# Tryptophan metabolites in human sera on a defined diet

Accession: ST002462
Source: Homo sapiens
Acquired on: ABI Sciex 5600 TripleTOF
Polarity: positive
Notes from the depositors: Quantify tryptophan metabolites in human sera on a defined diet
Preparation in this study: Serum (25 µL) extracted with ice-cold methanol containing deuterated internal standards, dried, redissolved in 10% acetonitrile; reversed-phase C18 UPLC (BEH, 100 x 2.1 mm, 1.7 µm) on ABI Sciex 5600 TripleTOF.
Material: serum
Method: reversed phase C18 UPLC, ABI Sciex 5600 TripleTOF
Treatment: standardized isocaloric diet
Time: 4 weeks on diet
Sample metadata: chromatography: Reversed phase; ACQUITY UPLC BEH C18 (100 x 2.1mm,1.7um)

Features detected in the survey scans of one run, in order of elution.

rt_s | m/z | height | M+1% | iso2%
145 | 121.076 | 7.1e1 | - | -
145 | 221.118 | 6.9e1 | - | -
145 | 174.130 | 6.7e1 | - | -
145 | 161.981 | 5.8e1 | - | -
147 | 59.053 | 2.0e2 | - | -
147 | 64.002 | 1.5e2 | - | -
147 | 185.944 | 5.9e1 | - | -
150 | 225.101 | 3.2e2 | - | -
150 | 179.126 | 1.7e2 | - | -
150 | 147.964 | 1.4e2 | - | -
150 | 131.130 | 1.1e2 | - | -
150 | 123.093 | 1.0e2 | - | -
150 | 108.053 | 1.0e2 | - | -
150 | 172.998 | 9.2e1 | - | -
152 | 135.057 | 1.0e2 | - | -
152 | 169.141 | 5.0e1 | - | -
154 | 197.980 | 1.4e2 | - | -
154 | 139.052 | 1.2e2 | - | -
154 | 358.248 | 1.1e2 | - | -
154 | 151.088 | 1.1e2 | - | -
154 | 158.170 | 1.0e2 | - | -
154 | 179.004 | 1.0e2 | - | -
154 | 175.130 | 1.0e2 | - | -
154 | 224.094 | 9.8e1 | - | -
154 | 195.969 | 8.5e1 | - | -
154 | 180.120 | 7.8e1 | - | -
154 | 274.046 | 6.7e1 | - | -
154 | 208.118 | 6.5e1 | - | -
154 | 167.129 | 6.5e1 | - | -
154 | 100.048 | 6.3e1 | - | -
154 | 155.986 | 4.7e1 | - | -
154 | 138.001 | 4.5e1 | - | -
157 | 128.963 | 4.3e2 | - | -
157 | 149.106 | 3.3e2 | - | -
157 | 145.064 | 2.1e2 | - | -
157 | 116.985 | 6.7e1 | - | -
157 | 177.074 | 5.7e1 | - | -
159 | 98.068 | 5.1e2 | - | -
159 | 262.068 | 4.9e2 | - | -
159 | 166.065 | 3.8e2 | - | -
